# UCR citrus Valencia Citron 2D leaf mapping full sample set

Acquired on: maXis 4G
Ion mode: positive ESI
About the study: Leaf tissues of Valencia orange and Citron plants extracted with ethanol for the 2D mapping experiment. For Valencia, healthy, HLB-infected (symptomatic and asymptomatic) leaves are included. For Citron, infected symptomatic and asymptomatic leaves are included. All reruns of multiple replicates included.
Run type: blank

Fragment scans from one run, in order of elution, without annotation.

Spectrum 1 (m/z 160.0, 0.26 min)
• (75.0,5%)
• (90.9,6%)
• (97.0,8%)
• (106.9,5%)
• (109.0,9%)
• (113.0,5%)
• (114.0,29%)
• (124.0,8%)
• (124.9,5%)
• (128.5,10%)
• (129.0,8%)
• (131.0,9%)
• (132.0,24%)
• (132.0,6%)
• (133.0,6%)
• (138.1,5%)
• (139.5,6%)
• (141.1,5%)
• (142.0,76%)
• (143.0,13%)
• (143.6,7%)
• (145.0,7%)
• (150.0,5%)
• (150.0,5%)
• (151.0,7%)
• (154.0,7%)
• (155.5,5%)
• (160.0,100%)

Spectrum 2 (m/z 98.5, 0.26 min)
• (78.0,15%)
• (78.5,7%)
• (87.0,49%)
• (87.5,6%)
• (89.5,10%)
• (91.0,8%)
• (95.0,6%)
• (96.0,81%)
• (98.5,100%)
• (98.7,6%)

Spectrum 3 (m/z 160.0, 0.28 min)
• (88.9,5%)
• (95.1,5%)
• (98.0,7%)
• (98.0,8%)
• (99.9,5%)
• (100.9,5%)
• (106.9,7%)
• (108.0,8%)
• (114.0,21%)
• (116.0,5%)
• (117.9,7%)
• (124.0,5%)
• (126.0,5%)
• (128.9,8%)
• (132.0,9%)
• (137.5,5%)
• (138.9,5%)
• (141.1,6%)
• (141.1,7%)
• (142.0,65%)
• (145.9,5%)
• (147.0,10%)
• (148.0,8%)
• (149.0,7%)
• (151.0,5%)
• (153.0,7%)
• (154.0,7%)
• (160.0,100%)

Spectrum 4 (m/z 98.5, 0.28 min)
• (78.5,10%)
• (81.0,8%)
• (86.5,6%)
• (87.0,98%)
• (90.9,7%)
• (95.5,6%)
• (96.0,49%)
• (96.5,8%)
• (98.5,100%)

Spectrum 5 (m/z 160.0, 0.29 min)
• (88.9,5%)
• (90.9,28%)
• (95.1,6%)
• (98.0,11%)
• (99.9,5%)
• (100.9,12%)
• (106.9,6%)
• (108.0,8%)
• (113.0,6%)
• (114.0,26%)
• (128.9,14%)
• (129.5,6%)
• (130.0,5%)
• (131.0,10%)
• (132.0,5%)
• (133.0,5%)
• (134.0,6%)
• (135.9,5%)
• (142.0,58%)
• (143.0,7%)
• (145.0,8%)
• (148.0,6%)
• (148.9,8%)
• (149.0,11%)
• (151.0,5%)
• (154.0,9%)
• (160.0,100%)
• (160.0,8%)

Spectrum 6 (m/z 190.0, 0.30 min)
• (85.0,8%)
• (106.0,45%)
• (121.9,5%)
• (122.0,100%)
• (123.0,11%)
• (124.0,16%)
• (130.1,4%)
• (132.0,25%)
• (145.0,13%)
• (146.0,8%)
• (147.0,9%)
• (149.0,16%)
• (149.0,4%)
• (150.0,36%)
• (151.2,3%)
• (155.0,7%)
• (161.0,9%)
• (161.1,7%)
• (166.0,6%)
• (167.0,26%)
• (168.0,71%)
• (169.0,10%)

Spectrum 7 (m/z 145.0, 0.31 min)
• (122.0,100%)
• (123.0,2%)
• (124.0,5%)
• (132.0,10%)
• (145.0,62%)

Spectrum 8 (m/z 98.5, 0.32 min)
• (78.0,9%)
• (86.0,9%)
• (86.5,7%)
• (87.0,45%)
• (96.0,49%)
• (96.5,6%)
• (96.5,7%)
• (98.5,100%)
• (98.6,7%)

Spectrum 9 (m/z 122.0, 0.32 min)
• (80.9,2%)
• (82.9,2%)
• (87.5,3%)
• (88.5,4%)
• (100.9,5%)
• (109.0,2%)
• (109.5,3%)
• (114.0,12%)
• (117.0,2%)
• (121.9,3%)
• (122.0,100%)

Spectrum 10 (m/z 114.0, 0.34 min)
• (90.9,8%)
• (90.9,47%)
• (91.0,17%)
• (92.0,10%)
• (100.9,16%)
• (102.5,9%)
• (103.0,10%)
• (109.0,36%)
• (114.0,100%)

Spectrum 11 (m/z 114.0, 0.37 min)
• (90.9,70%)
• (98.9,6%)
• (100.1,18%)
• (100.9,12%)
• (101.9,8%)
• (102.0,8%)
• (102.5,6%)
• (109.0,15%)
• (111.5,8%)
• (113.9,8%)
• (114.0,100%)
• (114.1,17%)
• (114.1,24%)
• (114.1,6%)

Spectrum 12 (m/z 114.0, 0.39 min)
• (74.9,9%)
• (90.9,45%)
• (95.0,10%)
• (97.1,7%)
• (100.9,11%)
• (102.0,11%)
• (102.5,12%)
• (103.0,14%)
• (108.0,10%)
• (109.0,8%)
• (112.0,9%)
• (114.0,100%)
• (114.1,18%)

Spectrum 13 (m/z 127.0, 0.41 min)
• (81.1,10%)
• (85.0,16%)
• (85.0,7%)
• (86.0,12%)
• (100.5,10%)
• (103.0,16%)
• (108.0,16%)
• (109.0,29%)
• (124.0,10%)
• (127.0,9%)
• (127.0,100%)

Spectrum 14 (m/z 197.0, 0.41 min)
• (89.0,6%)
• (107.0,9%)
• (109.1,6%)
• (110.9,6%)
• (112.0,7%)
• (112.0,6%)
• (124.1,9%)
• (127.1,7%)
• (130.0,9%)
• (132.0,8%)
• (133.0,25%)
• (143.0,6%)
• (149.0,8%)
• (151.0,28%)
• (153.0,6%)
• (155.0,7%)
• (155.1,9%)
• (156.0,19%)
• (157.0,5%)
• (158.5,6%)
• (174.0,100%)
• (175.0,7%)
• (185.9,5%)
• (188.0,6%)
• (192.0,16%)
• (197.0,7%)
• (197.0,8%)
• (197.1,7%)

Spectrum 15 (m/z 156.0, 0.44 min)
• (80.9,13%)
• (96.0,11%)
• (109.0,12%)
• (111.1,10%)
• (112.0,37%)
• (114.0,71%)
• (115.0,9%)
• (115.9,8%)
• (116.0,13%)
• (119.0,17%)
• (130.0,21%)
• (132.0,45%)
• (133.0,46%)
• (134.0,19%)
• (136.8,19%)
• (137.6,10%)
• (142.0,11%)
• (142.9,9%)
• (143.0,9%)
• (143.5,6%)
• (143.9,15%)
• (144.1,10%)
• (144.9,12%)
• (150.0,10%)
• (151.0,21%)
• (156.0,100%)
• (156.1,18%)

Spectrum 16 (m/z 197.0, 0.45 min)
• (110.0,12%)
• (124.0,8%)
• (133.0,9%)
• (145.0,9%)
• (151.0,16%)
• (156.0,33%)
• (158.0,9%)
• (165.0,16%)
• (168.0,6%)
• (169.0,20%)
• (173.5,7%)
• (173.7,5%)
• (174.0,100%)
• (174.0,8%)
• (175.0,9%)
• (184.5,9%)
• (191.0,9%)
• (196.9,8%)
• (197.1,7%)
• (197.2,6%)

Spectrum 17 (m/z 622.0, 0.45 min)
• (116.0,5%)
• (145.0,6%)
• (204.0,8%)
• (243.9,7%)
• (247.9,7%)
• (267.9,4%)
• (269.9,10%)
• (270.0,8%)
• (271.8,5%)
• (286.0,5%)
• (292.9,10%)
• (309.9,7%)
• (326.9,5%)
• (348.0,8%)
• (350.0,6%)
• (376.8,6%)
• (379.9,5%)
• (396.9,5%)
• (410.8,7%)
• (416.0,5%)
• (453.8,5%)
• (459.2,5%)
• (478.0,5%)
• (507.7,6%)
• (540.0,28%)
• (574.6,5%)
• (574.8,7%)
• (622.0,100%)

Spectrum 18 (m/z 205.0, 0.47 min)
• (102.9,12%)
• (122.0,100%)
• (124.0,51%)
• (136.0,11%)
• (145.0,8%)
• (159.0,9%)
• (160.0,10%)
• (163.9,11%)
• (164.0,14%)
• (169.1,7%)
• (178.0,13%)
• (179.0,9%)
• (181.0,22%)
• (181.9,6%)
• (184.0,10%)
• (186.9,12%)
• (196.0,8%)
• (205.0,11%)

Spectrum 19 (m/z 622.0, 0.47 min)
• (80.1,9%)
• (165.0,8%)
• (171.9,5%)
• (185.9,5%)
• (206.0,5%)
• (232.9,5%)
• (243.9,9%)
• (245.9,5%)
• (246.9,9%)
• (247.9,30%)
• (249.9,5%)
• (290.0,7%)
• (308.9,5%)
• (310.9,6%)
• (327.8,7%)
• (350.0,9%)
• (416.0,8%)
• (417.0,6%)
• (417.9,7%)
• (478.0,9%)
• (491.7,6%)
• (499.8,6%)
• (504.7,7%)
• (506.2,8%)
• (539.9,5%)
• (540.0,8%)
• (543.4,6%)
• (622.0,100%)

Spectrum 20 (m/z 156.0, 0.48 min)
• (97.1,17%)
• (109.1,17%)
• (110.0,12%)
• (112.0,59%)
• (114.0,66%)
• (130.0,13%)
• (130.0,11%)
• (131.9,12%)
• (132.0,78%)
• (133.0,76%)
• (134.0,29%)
• (139.1,17%)
• (140.0,15%)
• (143.0,14%)
• (150.0,9%)
• (150.0,11%)
• (151.0,100%)
• (152.0,14%)
• (154.1,8%)
• (156.0,14%)
• (156.1,24%)
• (156.1,17%)

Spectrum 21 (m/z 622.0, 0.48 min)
• (129.9,6%)
• (193.0,6%)
• (207.0,5%)
• (228.0,7%)
• (229.9,7%)
• (243.9,6%)
• (245.9,12%)
• (246.9,5%)
• (271.9,5%)
• (274.9,6%)
• (311.9,7%)
• (336.8,7%)
• (336.9,6%)
• (345.2,6%)
• (350.0,7%)
• (354.8,5%)
• (376.0,6%)
• (394.0,11%)
• (456.0,14%)
• (476.0,7%)
• (478.0,5%)
• (478.0,8%)
• (487.9,9%)
• (493.8,6%)
• (509.7,5%)
• (558.0,6%)
• (580.8,5%)
• (622.0,100%)

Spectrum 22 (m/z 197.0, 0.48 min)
• (107.0,8%)
• (110.0,8%)
• (121.0,10%)
• (130.0,9%)
• (131.9,6%)
• (133.0,8%)
• (141.0,10%)
• (143.0,6%)
• (145.9,8%)
• (149.0,5%)
• (150.0,8%)
• (151.0,8%)
• (156.0,61%)
• (169.0,9%)
• (170.0,7%)
• (173.0,4%)
• (174.0,7%)
• (174.0,100%)
• (175.0,10%)
• (176.5,5%)
• (179.1,10%)
• (180.8,6%)
• (181.5,12%)
• (188.9,6%)
• (192.0,7%)
• (194.0,9%)

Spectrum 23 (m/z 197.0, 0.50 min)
• (89.0,5%)
• (102.9,9%)
• (112.0,7%)
• (112.0,7%)
• (126.0,8%)
• (133.0,28%)
• (134.0,10%)
• (141.4,4%)
• (143.0,22%)
• (144.0,15%)
• (150.0,17%)
• (151.0,29%)
• (155.0,4%)
• (155.9,5%)
• (156.0,24%)
• (157.0,6%)
• (169.0,17%)
• (172.0,7%)
• (173.0,9%)
• (174.0,100%)
• (175.0,28%)
• (176.0,10%)
• (187.1,7%)
• (191.0,6%)
• (197.2,14%)

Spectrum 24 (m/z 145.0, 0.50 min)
• (122.0,100%)
• (124.0,3%)
• (132.0,12%)
• (145.0,51%)

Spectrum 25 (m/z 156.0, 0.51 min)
• (91.1,44%)
• (99.9,15%)
• (101.0,32%)
• (110.1,20%)
• (111.1,14%)
• (112.0,41%)
• (114.0,61%)
• (115.0,24%)
• (124.0,29%)
• (125.1,19%)
• (127.0,14%)
• (130.0,16%)
• (132.0,56%)
• (132.0,17%)
• (133.0,58%)
• (137.1,21%)
• (142.0,26%)
• (143.0,80%)
• (145.0,11%)
• (151.0,58%)
• (152.7,12%)
• (156.0,100%)
• (156.1,16%)
• (156.1,22%)

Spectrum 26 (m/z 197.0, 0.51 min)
• (80.0,13%)
• (81.1,11%)
• (102.9,7%)
• (112.0,9%)
• (126.9,9%)
• (130.0,11%)
• (133.0,15%)
• (139.0,7%)
• (139.9,7%)
• (143.0,7%)
• (149.0,8%)
• (151.0,7%)
• (156.0,48%)
• (157.1,8%)
• (168.0,7%)
• (169.0,6%)
• (173.0,9%)
• (173.9,7%)
• (174.0,100%)
• (174.1,4%)
• (175.0,23%)
• (191.0,6%)

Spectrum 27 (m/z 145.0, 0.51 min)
• (104.0,2%)
• (122.0,100%)
• (124.0,5%)
• (132.0,10%)
• (145.0,41%)

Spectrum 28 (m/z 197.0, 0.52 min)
• (107.1,5%)
• (112.0,14%)
• (113.0,7%)
• (117.0,7%)
• (130.0,11%)
• (130.0,8%)
• (132.0,17%)
• (133.0,15%)
• (134.0,11%)
• (135.0,7%)
• (140.0,5%)
• (142.0,6%)
• (151.0,13%)
• (156.0,7%)
• (156.0,56%)
• (157.0,6%)
• (163.0,15%)
• (169.0,10%)
• (169.1,7%)
• (172.0,7%)
• (174.0,100%)
• (174.0,9%)
• (174.1,6%)
• (175.0,11%)
• (176.0,7%)
• (176.0,12%)
• (191.0,5%)
• (192.0,16%)

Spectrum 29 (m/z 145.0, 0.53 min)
• (122.0,100%)
• (123.0,2%)
• (124.0,5%)
• (127.0,3%)
• (132.0,15%)
• (145.0,55%)

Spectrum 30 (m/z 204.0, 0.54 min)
• (122.0,100%)
• (123.0,9%)
• (132.0,11%)
• (137.0,12%)
• (142.0,9%)
• (147.0,18%)
• (160.9,8%)
• (163.0,7%)
• (163.6,11%)
• (164.0,12%)
• (165.0,7%)
• (169.1,7%)
• (178.0,9%)
• (181.0,22%)
• (182.0,12%)
• (195.9,9%)

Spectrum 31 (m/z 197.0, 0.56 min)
• (91.1,8%)
• (102.9,7%)
• (110.0,7%)
• (112.0,6%)
• (114.0,5%)
• (117.0,8%)
• (124.0,6%)
• (133.0,23%)
• (151.0,14%)
• (154.8,4%)
• (155.0,4%)
• (155.9,10%)
• (156.0,43%)
• (165.0,7%)
• (173.0,5%)
• (174.0,100%)
• (175.0,20%)
• (177.5,8%)
• (179.1,7%)
• (181.2,7%)
• (190.0,14%)
• (192.0,5%)
• (197.2,5%)

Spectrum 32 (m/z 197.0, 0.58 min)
• (109.1,10%)
• (114.0,7%)
• (114.9,6%)
• (119.9,10%)
• (130.0,21%)
• (132.0,8%)
• (133.0,28%)
• (135.0,7%)
• (143.0,10%)
• (150.0,13%)
• (151.0,39%)
• (151.1,8%)
• (153.0,6%)
• (155.0,10%)
• (155.0,11%)
• (156.0,53%)
• (168.0,10%)
• (170.0,8%)
• (170.0,7%)
• (172.0,10%)
• (173.0,22%)
• (173.9,11%)
• (174.0,100%)
• (175.0,7%)
• (183.2,10%)
• (191.0,11%)
• (197.0,11%)
• (197.1,10%)

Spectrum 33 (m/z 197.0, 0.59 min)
• (89.0,6%)
• (130.0,4%)
• (132.0,8%)
• (133.0,10%)
• (142.9,4%)
• (151.0,8%)
• (151.1,5%)
• (154.9,4%)
• (156.0,32%)
• (157.0,4%)
• (158.0,4%)
• (162.0,4%)
• (163.0,6%)
• (168.0,5%)
• (173.0,11%)
• (173.9,4%)
• (174.0,100%)
• (175.0,6%)
• (179.0,5%)
• (179.1,4%)
• (180.0,4%)
• (180.0,5%)
• (183.2,4%)
• (184.5,5%)
• (186.0,4%)
• (192.6,5%)
• (197.1,10%)
• (197.2,8%)

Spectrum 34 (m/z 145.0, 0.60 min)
• (85.0,2%)
• (122.0,100%)
• (123.0,3%)
• (124.0,4%)
• (132.0,13%)
• (145.0,41%)

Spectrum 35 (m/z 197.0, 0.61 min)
• (81.1,5%)
• (85.1,5%)
• (110.0,4%)
• (112.0,5%)
• (114.0,4%)
• (122.0,5%)
• (124.0,4%)
• (133.0,11%)
• (142.0,4%)
• (143.9,5%)
• (149.0,5%)
• (151.0,10%)
• (153.0,4%)
• (156.0,39%)
• (156.0,4%)
• (159.0,4%)
• (160.0,4%)
• (168.0,3%)
• (173.0,7%)
• (174.0,100%)
• (175.0,10%)
• (181.0,4%)
• (192.0,10%)
• (193.0,5%)
• (194.9,5%)
• (196.7,6%)
• (196.9,5%)
• (197.0,4%)

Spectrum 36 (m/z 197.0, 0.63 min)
• (81.0,4%)
• (84.0,4%)
• (89.0,7%)
• (90.1,3%)
• (99.1,7%)
• (112.0,4%)
• (130.0,3%)
• (133.0,11%)
• (137.1,4%)
• (143.0,5%)
• (150.0,6%)
• (151.0,18%)
• (156.0,47%)
• (158.0,12%)
• (162.1,8%)
• (169.0,7%)
• (172.0,8%)
• (173.0,7%)
• (173.0,5%)
• (174.0,100%)
• (175.0,10%)
• (185.0,6%)
• (188.7,4%)
• (192.0,5%)
• (194.0,6%)
• (197.1,5%)

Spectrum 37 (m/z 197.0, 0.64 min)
• (114.0,11%)
• (124.0,4%)
• (125.0,8%)
• (126.9,5%)
• (127.0,5%)
• (133.0,16%)
• (133.1,5%)
• (145.1,6%)
• (151.0,6%)
• (154.0,6%)
• (154.1,4%)
• (155.0,6%)
• (156.0,8%)
• (156.0,36%)
• (157.0,5%)
• (160.0,5%)
• (168.0,5%)
• (170.0,5%)
• (173.0,11%)
• (174.0,100%)
• (175.0,8%)
• (176.2,6%)
• (185.0,5%)
• (189.0,9%)
• (192.0,11%)
• (193.0,5%)
• (197.1,5%)
• (197.1,10%)

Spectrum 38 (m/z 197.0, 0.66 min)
• (88.9,7%)
• (100.9,5%)
• (106.0,5%)
• (112.0,10%)
• (119.1,4%)
• (124.0,4%)
• (133.0,7%)
• (145.0,5%)
• (151.0,14%)
• (152.9,7%)
• (153.0,3%)
• (156.0,31%)
• (157.0,4%)
• (157.0,5%)
• (159.9,4%)
• (160.0,6%)
• (163.1,5%)
• (169.0,6%)
• (173.0,4%)
• (173.0,15%)
• (174.0,100%)
• (175.0,3%)
• (176.0,7%)
• (176.0,8%)
• (191.0,5%)
• (192.0,6%)
• (197.0,4%)
• (197.0,7%)

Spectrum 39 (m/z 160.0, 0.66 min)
• (90.9,18%)
• (99.0,10%)
• (102.9,5%)
• (109.0,8%)
• (114.0,18%)
• (115.0,7%)
• (115.9,9%)
• (116.0,8%)
• (116.0,11%)
• (122.0,9%)
• (131.0,6%)
• (132.0,7%)
• (135.0,8%)
• (138.5,8%)
• (139.1,8%)
• (141.1,7%)
• (142.0,44%)
• (151.0,13%)
• (160.0,100%)

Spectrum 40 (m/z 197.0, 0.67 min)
• (107.1,9%)
• (112.0,16%)
• (114.0,12%)
• (133.0,31%)
• (134.0,7%)
• (151.0,15%)
• (153.9,8%)
• (155.0,6%)
• (155.9,12%)
• (156.0,57%)
• (157.0,9%)
• (157.0,13%)
• (158.0,9%)
• (158.0,8%)
• (160.0,8%)
• (172.6,12%)
• (174.0,100%)
• (174.2,4%)
• (175.0,7%)
• (176.0,16%)
• (181.2,11%)
• (192.0,12%)
• (197.0,19%)
• (197.1,5%)
• (197.2,9%)

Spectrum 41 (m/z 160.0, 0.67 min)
• (90.9,33%)
• (105.0,12%)
• (106.9,12%)
• (113.0,11%)
• (113.9,8%)
• (115.9,11%)
• (116.0,9%)
• (118.9,23%)
• (119.5,18%)
• (123.1,9%)
• (127.5,15%)
• (132.0,8%)
• (132.0,18%)
• (133.0,15%)
• (133.9,7%)
• (136.0,7%)
• (136.8,9%)
• (137.1,12%)
• (142.0,61%)
• (145.8,8%)
• (147.0,8%)
• (149.0,13%)
• (150.0,7%)
• (151.0,14%)
• (155.0,10%)
• (157.0,8%)
• (159.9,11%)
• (160.0,100%)

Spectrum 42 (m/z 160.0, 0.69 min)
• (75.0,9%)
• (90.0,5%)
• (90.9,6%)
• (97.0,7%)
• (98.0,9%)
• (100.0,8%)
• (104.9,6%)
• (106.9,6%)
• (114.0,38%)
• (115.0,6%)
• (116.9,8%)
• (117.0,6%)
• (118.0,6%)
• (118.9,7%)
• (132.0,19%)
• (135.0,5%)
• (135.9,15%)
• (137.0,5%)
• (142.0,66%)
• (143.0,7%)
• (145.6,9%)
• (148.5,5%)
• (150.0,8%)
• (151.0,7%)
• (159.6,3%)
• (160.0,100%)
• (160.1,7%)

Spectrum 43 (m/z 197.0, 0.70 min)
• (99.1,10%)
• (109.0,7%)
• (110.0,7%)
• (112.0,19%)
• (113.0,8%)
• (130.0,19%)
• (132.0,8%)
• (143.0,19%)
• (145.0,6%)
• (146.9,8%)
• (149.0,6%)
• (151.0,29%)
• (154.1,6%)
• (156.0,47%)
• (157.0,7%)
• (172.0,7%)
• (173.0,12%)
• (173.0,17%)
• (173.9,5%)
• (174.0,100%)
• (175.0,17%)
• (179.1,9%)
• (183.9,10%)
• (188.9,4%)
• (189.0,11%)
• (192.0,11%)

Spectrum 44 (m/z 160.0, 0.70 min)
• (89.9,11%)
• (90.9,18%)
• (98.0,4%)
• (100.0,12%)
• (106.9,7%)
• (109.0,5%)
• (113.0,6%)
• (114.0,15%)
• (115.0,9%)
• (117.0,9%)
• (124.0,6%)
• (126.0,14%)
• (131.0,9%)
• (132.0,20%)
• (133.0,7%)
• (136.9,7%)
• (141.0,10%)
• (142.0,23%)
• (143.0,12%)
• (148.0,7%)
• (149.0,15%)
• (152.0,14%)
• (160.0,100%)
• (160.0,4%)

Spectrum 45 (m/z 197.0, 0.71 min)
• (109.0,13%)
• (112.0,7%)
• (125.0,10%)
• (130.0,12%)
• (133.0,20%)
• (134.1,10%)
• (142.6,10%)
• (143.0,17%)
• (149.0,11%)
• (151.0,14%)
• (155.0,12%)
• (156.0,46%)
• (170.0,5%)
• (174.0,12%)
• (174.0,100%)
• (175.0,15%)
• (181.1,8%)
• (191.0,8%)
• (192.0,8%)
• (196.9,7%)
• (196.9,24%)
• (197.0,10%)

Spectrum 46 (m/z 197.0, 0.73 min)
• (109.0,9%)
• (112.0,4%)
• (114.0,7%)
• (122.1,4%)
• (133.0,6%)
• (134.0,5%)
• (135.0,8%)
• (142.9,5%)
• (145.0,5%)
• (149.0,6%)
• (151.0,4%)
• (151.0,15%)
• (155.0,13%)
• (156.0,33%)
• (169.0,5%)
• (172.0,6%)
• (173.0,7%)
• (174.0,100%)
• (175.0,7%)
• (175.0,8%)
• (183.9,6%)
• (186.9,7%)
• (197.1,4%)
• (197.1,4%)

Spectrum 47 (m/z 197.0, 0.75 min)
• (102.9,6%)
• (111.0,5%)
• (113.0,6%)
• (124.0,6%)
• (133.0,10%)
• (142.0,5%)
• (151.0,23%)
• (151.1,6%)
• (153.0,5%)
• (156.0,56%)
• (159.0,6%)
• (169.0,5%)
• (172.0,6%)
• (173.0,5%)
• (173.0,7%)
• (174.0,100%)
• (175.0,7%)
• (175.0,5%)
• (177.7,5%)
• (181.1,6%)
• (181.4,6%)
• (181.5,5%)
• (186.0,5%)
• (192.0,12%)
• (193.9,5%)
• (196.9,8%)
• (197.0,6%)
• (197.1,5%)

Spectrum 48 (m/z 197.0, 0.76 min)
• (95.1,7%)
• (112.0,8%)
• (123.0,7%)
• (124.0,12%)
• (127.0,11%)
• (132.0,8%)
• (133.0,8%)
• (133.1,8%)
• (149.0,7%)
• (151.0,23%)
• (151.1,11%)
• (155.0,6%)
• (156.0,65%)
• (157.0,11%)
• (159.5,8%)
• (160.0,9%)
• (169.0,7%)
• (173.0,7%)
• (173.0,7%)
• (174.0,100%)
• (175.0,8%)
• (176.0,17%)
• (181.2,11%)
• (191.0,7%)
• (193.0,7%)
• (194.0,9%)
• (197.0,7%)
• (197.0,8%)

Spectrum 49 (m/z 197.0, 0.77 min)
• (87.0,7%)
• (114.1,7%)
• (127.0,7%)
• (130.0,7%)
• (132.0,7%)
• (137.1,7%)
• (149.0,7%)
• (151.0,10%)
• (155.0,7%)
• (156.0,45%)
• (157.0,13%)
• (158.0,6%)
• (160.0,6%)
• (169.0,7%)
• (170.0,8%)
• (173.0,7%)
• (174.0,100%)
• (175.0,7%)
• (175.0,7%)
• (175.0,8%)
• (175.3,6%)
• (179.1,13%)
• (181.0,9%)
• (184.5,8%)
• (195.0,9%)
• (197.0,7%)
• (197.0,8%)
• (197.2,13%)

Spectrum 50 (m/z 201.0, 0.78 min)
• (108.0,11%)
• (109.0,10%)
• (111.0,11%)
• (116.0,14%)
• (118.0,9%)
• (129.0,16%)
• (132.0,15%)
• (133.0,10%)
• (134.0,13%)
• (142.0,18%)
• (155.0,15%)
• (157.0,12%)
• (160.0,21%)
• (160.0,32%)
• (161.0,11%)
• (167.0,9%)
• (167.1,13%)
• (174.0,11%)
• (177.0,29%)
• (178.0,100%)
• (178.1,14%)
• (183.0,9%)
• (186.0,10%)
• (196.0,14%)
• (196.0,12%)
• (201.1,25%)
• (201.2,13%)
• (201.2,16%)

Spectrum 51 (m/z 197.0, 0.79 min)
• (89.0,8%)
• (111.1,7%)
• (111.9,5%)
• (112.0,13%)
• (124.0,13%)
• (132.0,6%)
• (133.0,18%)
• (143.0,6%)
• (144.0,10%)
• (145.0,8%)
• (146.0,9%)
• (153.0,8%)
• (156.0,30%)
• (158.0,5%)
• (161.1,9%)
• (169.0,9%)
• (173.0,5%)
• (174.0,100%)
• (175.0,6%)
• (175.0,8%)
• (179.1,8%)
• (181.2,10%)
• (185.0,11%)
• (192.0,7%)
• (194.0,8%)
• (194.6,11%)
• (197.2,9%)
• (197.2,5%)
